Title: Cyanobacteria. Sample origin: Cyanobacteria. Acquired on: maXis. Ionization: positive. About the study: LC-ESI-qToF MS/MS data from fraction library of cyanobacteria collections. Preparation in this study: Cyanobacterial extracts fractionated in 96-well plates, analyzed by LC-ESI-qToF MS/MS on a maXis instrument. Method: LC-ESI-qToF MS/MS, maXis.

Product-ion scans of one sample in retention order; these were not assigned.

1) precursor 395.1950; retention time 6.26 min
++++ (70-100%): 395.1985, 393.2215
+++ (30-70%): 317.2093, 361.2307, 359.2144, 225.0785
++ (10-30%): 239.0943, 269.0973, 315.1960, 377.2480

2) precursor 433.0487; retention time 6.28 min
++++ (70-100%): 188.0522
+++ (30-70%): 433.0466, 431.0487
++ (10-30%): 226.9791, 228.9786, 335.2153, 189.0533, 163.0042
+ (0-10%): 397.0717, 247.1294

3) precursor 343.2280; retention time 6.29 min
++++ (70-100%): 343.2263
+++ (30-70%): 341.2079
+ (0-10%): 325.2157, 277.2194, 261.1772, 105.0682, 181.0872, 122.1065, 301.2188, 237.1493

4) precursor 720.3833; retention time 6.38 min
++++ (70-100%): 720.3782
+++ (30-70%): 409.2332, 460.2318
++ (10-30%): 660.3591, 561.2999, 661.3661, 410.2387, 401.2131, 662.3389, 461.2356

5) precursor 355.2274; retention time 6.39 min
++++ (70-100%): 230.1275
+++ (30-70%): 355.2249, 231.1302
++ (10-30%): 301.2147, 341.2072, 189.0869, 303.2300, 191.0657, 229.1167, 265.2510

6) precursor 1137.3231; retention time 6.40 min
++++ (70-100%): 751.0798, 409.2338
+++ (30-70%): 749.0773, 669.1536
++ (10-30%): 750.0839, 609.1277, 752.0865, 410.2365, 481.2179, 1137.3136

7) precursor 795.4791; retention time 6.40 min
++++ (70-100%): 409.2343
++ (10-30%): 410.2375, 751.0781
+ (0-10%): 752.0832, 795.4763, 411.2361, 409.3055, 280.1961, 397.0426, 405.2542

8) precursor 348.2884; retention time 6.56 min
++++ (70-100%): 348.2878
++ (10-30%): 301.2262, 259.2088, 241.2143, 173.1292, 181.0281
+ (0-10%): 306.9244, 237.1412, 137.0931, 211.1390

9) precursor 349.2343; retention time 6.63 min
++++ (70-100%): 349.2340
+ (0-10%): 251.1617, 191.1709, 347.1753, 133.0705, 247.1381, 325.2307, 258.2073, 179.1452, 291.1387

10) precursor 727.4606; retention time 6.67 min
++++ (70-100%): 727.4595
+ (0-10%): 341.2724, 273.1580, 488.2355, 329.1872, 157.0252, 321.2693, 611.3373, 181.1299, 179.9452

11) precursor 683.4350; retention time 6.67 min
++++ (70-100%): 683.4322
++ (10-30%): 297.2402, 371.1602
+ (0-10%): 345.2678, 203.1105, 293.1797, 428.2204, 105.0682, 398.1419, 210.0905

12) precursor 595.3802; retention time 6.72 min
++++ (70-100%): 595.3805
+ (0-10%): 593.3627, 557.3180, 317.1119, 337.2449, 422.1179, 180.0813, 509.2675, 218.1164, 165.0615

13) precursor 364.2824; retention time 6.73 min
++++ (70-100%): 364.2824
+++ (30-70%): 221.1747
++ (10-30%): 346.2720, 250.1787, 220.1654, 262.1754, 362.2397
+ (0-10%): 347.2773, 164.1075, 222.1829

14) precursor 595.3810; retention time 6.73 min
++++ (70-100%): 595.3807
+ (0-10%): 509.3011, 593.3683, 317.2093, 509.2714, 421.6723, 150.0415, 447.2999, 427.2371, 498.0829

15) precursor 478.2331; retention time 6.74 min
++++ (70-100%): 478.2318
++ (10-30%): 178.0811
+ (0-10%): 250.1793, 319.2333, 379.1710, 181.0897, 130.0685, 213.1712, 318.2051, 475.3022

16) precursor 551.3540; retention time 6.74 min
++++ (70-100%): 551.3528
++ (10-30%): 188.0630, 165.0922, 480.9930
+ (0-10%): 298.2361, 287.1417, 342.0909, 530.4817, 171.0623, 135.1194

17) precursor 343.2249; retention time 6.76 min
++++ (70-100%): 341.2655
++ (10-30%): 341.2087
+ (0-10%): 343.2242, 173.1333, 199.1503, 327.2255, 161.1445, 156.0927, 337.9547, 189.0879

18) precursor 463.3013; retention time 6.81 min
++++ (70-100%): 463.3022
++ (10-30%): 341.2037
+ (0-10%): 250.1949, 313.7543, 251.1434, 350.2634, 393.1852, 364.2808, 199.0746, 339.1448

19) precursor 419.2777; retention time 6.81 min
++++ (70-100%): 419.2735
++ (10-30%): 319.2211, 397.2209, 417.2563
+ (0-10%): 335.1942, 385.2371, 343.2223, 155.0065, 251.1654, 257.1400

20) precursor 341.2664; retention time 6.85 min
++++ (70-100%): 341.2648
+ (0-10%): 307.2591, 328.6528, 208.1132, 178.1262, 212.1176, 251.1623, 293.1660, 296.1622, 339.2328

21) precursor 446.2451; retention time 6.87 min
++++ (70-100%): 446.2414
++ (10-30%): 301.2774, 335.2087, 353.1935, 209.0762, 360.2379, 298.2656
+ (0-10%): 228.1256, 259.1931, 400.2254

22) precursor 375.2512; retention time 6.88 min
++++ (70-100%): 375.2514
+ (0-10%): 297.2394, 289.1446, 295.1642, 339.2689, 131.0851, 343.2272, 187.0109, 307.1586, 353.1984

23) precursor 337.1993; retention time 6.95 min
++++ (70-100%): 337.1993
+++ (30-70%): 293.1724
++ (10-30%): 251.1613
+ (0-10%): 207.0996, 233.1501, 294.1748, 252.1658, 149.0946, 234.1540, 335.2187

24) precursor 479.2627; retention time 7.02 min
++++ (70-100%): 479.2619
++ (10-30%): 461.2526
+ (0-10%): 341.2072, 379.1696, 462.2531, 342.2032, 185.0440, 463.2736, 317.2082, 143.0317

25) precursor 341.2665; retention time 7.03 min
++++ (70-100%): 341.2662
+ (0-10%): 133.1051, 281.0663, 221.1900, 142.0685, 192.0966, 213.1276, 109.1049, 130.0730, 189.1207

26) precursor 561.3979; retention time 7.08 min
++++ (70-100%): 561.3914
++ (10-30%): 271.3162, 427.9200, 272.3364, 201.0499, 270.3178, 289.1148, 299.9008, 259.1773
+ (0-10%): 540.0025

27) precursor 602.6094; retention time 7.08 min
++++ (70-100%): 311.2551
+++ (30-70%): 270.3134, 312.2575
+ (0-10%): 177.0919, 600.3649, 373.2015, 231.1751, 317.2203, 179.0360, 238.1569

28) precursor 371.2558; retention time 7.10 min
++++ (70-100%): 371.2539
+++ (30-70%): 369.2593
++ (10-30%): 270.3147
+ (0-10%): 311.2565, 307.0816, 352.2567, 267.1228, 135.1288, 187.0503, 355.1604

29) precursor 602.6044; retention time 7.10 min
++++ (70-100%): 311.2550
+++ (30-70%): 312.2593
++ (10-30%): 270.3153, 271.3217
+ (0-10%): 602.6119, 294.2032, 113.9241, 213.1278, 256.0627, 373.2004

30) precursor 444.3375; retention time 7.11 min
++++ (70-100%): 444.3372
++ (10-30%): 372.1899, 375.2950, 434.8442, 362.2508, 261.1452, 441.2759, 315.1776, 240.9942, 271.1946

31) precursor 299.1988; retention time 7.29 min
++++ (70-100%): 299.1978
++ (10-30%): 297.2428
+ (0-10%): 171.1113, 97.9684, 93.0727, 140.0639, 209.1742, 237.1578, 290.2360, 241.1641

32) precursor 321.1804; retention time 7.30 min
++++ (70-100%): 321.1800
++ (10-30%): 273.1812, 319.2241
+ (0-10%): 278.2193, 191.1379, 300.1883, 141.0668, 243.1338, 105.0336, 177.0971

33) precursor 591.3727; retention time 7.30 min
++++ (70-100%): 315.1625
++ (10-30%): 316.1648, 333.1721
+ (0-10%): 311.2547, 300.1915, 355.2741, 589.3371, 334.1780, 179.0492, 571.4793

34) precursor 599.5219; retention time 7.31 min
++++ (70-100%): 311.2558, 321.1793
++ (10-30%): 312.2580, 322.1850
+ (0-10%): 313.2595, 323.1922, 597.3983, 315.1680, 314.2650, 375.2072

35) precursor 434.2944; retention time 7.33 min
++++ (70-100%): 315.1626
+++ (30-70%): 277.2150
++ (10-30%): 316.1677, 333.1744
+ (0-10%): 149.1302, 319.1550, 334.1778, 322.1860, 109.1029, 123.1226

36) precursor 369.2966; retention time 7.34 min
++++ (70-100%): 369.2964
++ (10-30%): 367.2841, 367.2113
+ (0-10%): 322.1333, 169.8364, 251.1615, 252.1665, 302.1177, 313.1907, 277.0767

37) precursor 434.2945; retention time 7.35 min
++++ (70-100%): 315.1631
++ (10-30%): 316.1645, 277.2174, 333.1713, 93.0688, 322.1761, 163.1137, 434.2925, 321.1808, 133.1050

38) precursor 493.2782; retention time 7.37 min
++++ (70-100%): 493.2784
++ (10-30%): 341.2076, 475.2628, 476.2697
+ (0-10%): 342.2121, 271.2009, 343.2168, 254.0770, 157.0446, 255.0889

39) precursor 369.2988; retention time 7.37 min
++++ (70-100%): 369.2983
++ (10-30%): 367.2791
+ (0-10%): 161.1320, 320.0327, 107.0689, 142.0875, 308.2230, 227.0475, 227.2308, 181.9881

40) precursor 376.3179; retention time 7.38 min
++++ (70-100%): 345.2418
+++ (30-70%): 376.3175, 346.2447
++ (10-30%): 181.0836, 209.1224, 251.1692, 139.0787, 167.0744, 315.1591
+ (0-10%): 252.1614

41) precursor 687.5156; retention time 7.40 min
++++ (70-100%): 311.2538
+++ (30-70%): 355.2795
++ (10-30%): 312.2588, 110.0466
+ (0-10%): 205.0809, 138.0666, 300.0144, 619.3948, 341.1344, 617.2271

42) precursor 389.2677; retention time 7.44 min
++++ (70-100%): 311.2545
+++ (30-70%): 389.2653, 312.2603, 357.2410
++ (10-30%): 302.2087, 179.0695, 145.1045, 358.2408, 159.1182, 309.2356

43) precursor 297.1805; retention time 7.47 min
++++ (70-100%): 297.1808
++ (10-30%): 245.2237, 259.1452, 179.1425, 189.0442, 295.1495
+ (0-10%): 125.1338, 263.1721, 167.1418, 295.2281

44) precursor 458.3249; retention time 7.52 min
++++ (70-100%): 458.3232
+ (0-10%): 321.1810, 428.3205, 344.2038, 279.3309, 232.1294, 386.1765, 187.1118, 425.3878, 434.7446

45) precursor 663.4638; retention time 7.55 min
++++ (70-100%): 376.3179
+++ (30-70%): 663.4608
++ (10-30%): 373.2264, 311.2564, 377.3206, 374.2335, 327.2212, 345.2288, 378.3242
+ (0-10%): 312.2573

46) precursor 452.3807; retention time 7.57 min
++++ (70-100%): 308.2469
+++ (30-70%): 308.7487
++ (10-30%): 309.2484
+ (0-10%): 221.1917, 173.1175, 345.2331, 148.1241, 327.2135, 433.0692, 310.2371

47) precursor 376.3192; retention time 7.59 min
++++ (70-100%): 376.3187
++ (10-30%): 311.2548
+ (0-10%): 374.3021, 374.7627, 317.2222, 374.2307, 252.1600, 185.1646, 95.9634, 163.0145

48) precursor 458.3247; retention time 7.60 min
++++ (70-100%): 458.3247
++ (10-30%): 317.2311, 294.1346, 316.2273, 371.8018, 424.2891, 315.2395, 416.4773
+ (0-10%): 316.7380, 319.1073

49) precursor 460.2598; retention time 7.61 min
++++ (70-100%): 460.2593
++ (10-30%): 458.3237
+ (0-10%): 457.3503, 443.3896, 434.1843, 205.0468, 225.1743, 424.2717, 231.1660, 407.1759

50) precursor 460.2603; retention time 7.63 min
++++ (70-100%): 460.2584
++ (10-30%): 458.3223, 457.3517
+ (0-10%): 325.2686, 311.2610, 157.1025, 184.9887, 358.3179, 177.0600, 301.1739

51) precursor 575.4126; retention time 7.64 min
++++ (70-100%): 575.4129
++ (10-30%): 328.1228
+ (0-10%): 303.2430, 440.2561, 360.2419, 573.7463, 408.2005, 411.9407, 541.3644, 149.0946

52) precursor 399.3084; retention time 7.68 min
++++ (70-100%): 399.3077
+ (0-10%): 133.0980, 325.2688, 251.1623, 299.0464, 95.0841, 294.6879, 357.2359, 157.1049, 229.1579

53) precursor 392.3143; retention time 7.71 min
++++ (70-100%): 392.3131
+++ (30-70%): 221.1746
++ (10-30%): 374.3028, 290.2103, 236.1647, 250.1765, 206.1494
+ (0-10%): 249.2041, 222.1781, 220.1661

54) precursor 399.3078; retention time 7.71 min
++++ (70-100%): 399.3071
+ (0-10%): 218.0576, 308.2089, 155.0040, 313.2645, 157.1050, 179.1451, 367.1537, 193.0519, 278.2207

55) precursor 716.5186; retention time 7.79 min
++++ (70-100%): 347.1958, 392.3109
+++ (30-70%): 262.1754, 393.3106
++ (10-30%): 414.2925, 348.1998, 713.3873, 393.3788
+ (0-10%): 369.3004, 203.1446

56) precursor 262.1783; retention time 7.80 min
++++ (70-100%): 262.1792
+ (0-10%): 131.0896, 221.1098, 260.1329, 245.0835, 201.1302, 211.1101, 260.2806, 260.1586, 221.1930

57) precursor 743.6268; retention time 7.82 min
++++ (70-100%): 374.3025
++ (10-30%): 375.3051, 376.3171, 370.3003
+ (0-10%): 369.2930, 262.1766, 336.3204, 392.3121, 352.3200, 211.1864

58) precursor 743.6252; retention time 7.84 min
++++ (70-100%): 374.3031
+++ (30-70%): 375.3064
++ (10-30%): 370.2995, 393.3196, 376.3112, 392.3167
+ (0-10%): 262.1812, 240.1882, 278.2273, 387.2955

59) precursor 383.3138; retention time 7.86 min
++++ (70-100%): 383.3139
++ (10-30%): 381.2962, 273.0263, 295.1578
+ (0-10%): 97.0681, 131.0850, 345.6708, 270.3101, 119.0859, 301.2152

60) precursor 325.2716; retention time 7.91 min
++++ (70-100%): 325.2711
+++ (30-70%): 323.1954
+ (0-10%): 159.0695, 285.1790, 181.1139, 318.1946, 269.0847, 307.2665, 181.1675, 85.9967
